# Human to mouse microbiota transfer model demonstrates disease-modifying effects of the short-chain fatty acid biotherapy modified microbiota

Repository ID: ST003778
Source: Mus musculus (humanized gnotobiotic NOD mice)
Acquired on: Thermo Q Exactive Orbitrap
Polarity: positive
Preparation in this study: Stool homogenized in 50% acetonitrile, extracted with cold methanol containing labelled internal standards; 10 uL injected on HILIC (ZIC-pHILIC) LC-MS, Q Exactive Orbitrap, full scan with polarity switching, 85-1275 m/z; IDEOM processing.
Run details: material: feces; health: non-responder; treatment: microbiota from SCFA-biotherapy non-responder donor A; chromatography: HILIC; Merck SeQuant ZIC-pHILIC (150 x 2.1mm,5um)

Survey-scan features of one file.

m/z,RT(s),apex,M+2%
357.225,1250,2.5e6,-
316.162,1251,2.1e6,-
278.187,1251,1.5e6,-
102.091,1251,1.1e6,-
228.170,1251,1.0e6,-
399.175,1252,2.9e6,-
371.181,1252,2.4e6,-
232.097,1252,1.5e6,-
353.171,1252,1.4e6,-
413.251,1252,1.3e6,-
249.145,1252,1.0e6,-
123.092,1253,5.1e6,-
431.260,1253,1.3e6,-
306.134,1253,9.9e5,-
283.166,1254,4.8e6,-
270.144,1254,4.8e6,-
298.190,1254,3.2e6,-
255.656,1254,1.5e6,-
401.242,1254,1.4e6,-
184.117,1254,9.8e5,-
165.103,1255,2.7e6,-
370.198,1255,2.1e6,-
402.223,1255,1.7e6,-
117.102,1255,1.5e6,-
403.207,1255,1.4e6,-
471.221,1255,1.2e6,-
314.160,1255,1.1e6,-
342.174,1255,9.9e5,-
280.166,1256,3.3e6,-
352.187,1257,4.3e6,-
464.236,1257,1.1e6,-
266.150,1258,3.0e6,-
362.204,1258,2.5e6,-
301.188,1258,1.6e6,-
527.236,1258,1.5e6,-
302.143,1258,1.2e6,-
216.135,1258,1.1e6,-
440.203,1258,1.0e6,-
330.192,1258,1.0e6,-
125.038,1258,1.0e6,-
137.610,1259,4.6e6,-
265.119,1259,1.7e6,-
391.215,1259,1.4e6,-
150.113,1260,4.4e6,-
266.124,1260,1.6e6,-
444.234,1260,1.2e6,-
428.206,1260,1.0e6,-
224.140,1261,2.2e6,-
442.219,1261,1.0e6,-
164.067,1261,1.0e6,-
373.197,1262,4.5e6,-
274.213,1262,2.6e6,-
263.139,1262,1.2e6,-
429.246,1263,2.2e6,-
289.166,1263,1.0e6,-
303.168,1264,1.5e6,-
297.145,1266,4.4e6,-
291.155,1266,1.4e6,-
262.155,1267,3.7e6,-
384.225,1267,3.6e6,-
134.118,1267,1.6e6,-
190.164,1267,1.5e6,-
325.189,1267,1.9e6,-
244.154,1267,1.1e6,-
298.175,1268,4.6e6,-
383.194,1268,4.2e6,-
309.166,1268,2.5e6,-
312.164,1268,1.6e6,-
435.199,1268,1.5e6,-
379.179,1268,1.5e6,-
218.139,1268,1.1e6,-
284.161,1268,1.0e6,-
106.086,1269,2.9e6,-
244.165,1269,1.7e6,-
273.156,1269,1.0e6,-
327.155,1270,3.7e6,-
136.097,1270,2.9e6,-
130.087,1270,2.1e6,-
147.113,1270,2.0e6,-
324.156,1270,1.7e6,-
338.172,1270,1.3e6,-
433.219,1270,1.1e6,-
283.129,1270,1.1e6,-
366.186,1271,3.6e6,-
374.193,1271,3.1e6,-
386.192,1271,2.7e6,-
317.097,1271,2.6e6,-
308.161,1271,1.1e6,-
279.155,1272,2.0e6,-
239.099,1272,1.5e6,-
166.108,1272,1.4e6,-
239.185,1272,1.1e6,-
213.141,1272,1.1e6,-
340.187,1273,3.8e6,-
375.175,1273,1.9e6,-
347.194,1274,4.1e6,-
368.182,1274,3.2e6,-
296.161,1274,2.8e6,-
480.230,1274,1.1e6,-
384.194,1275,1.4e6,-
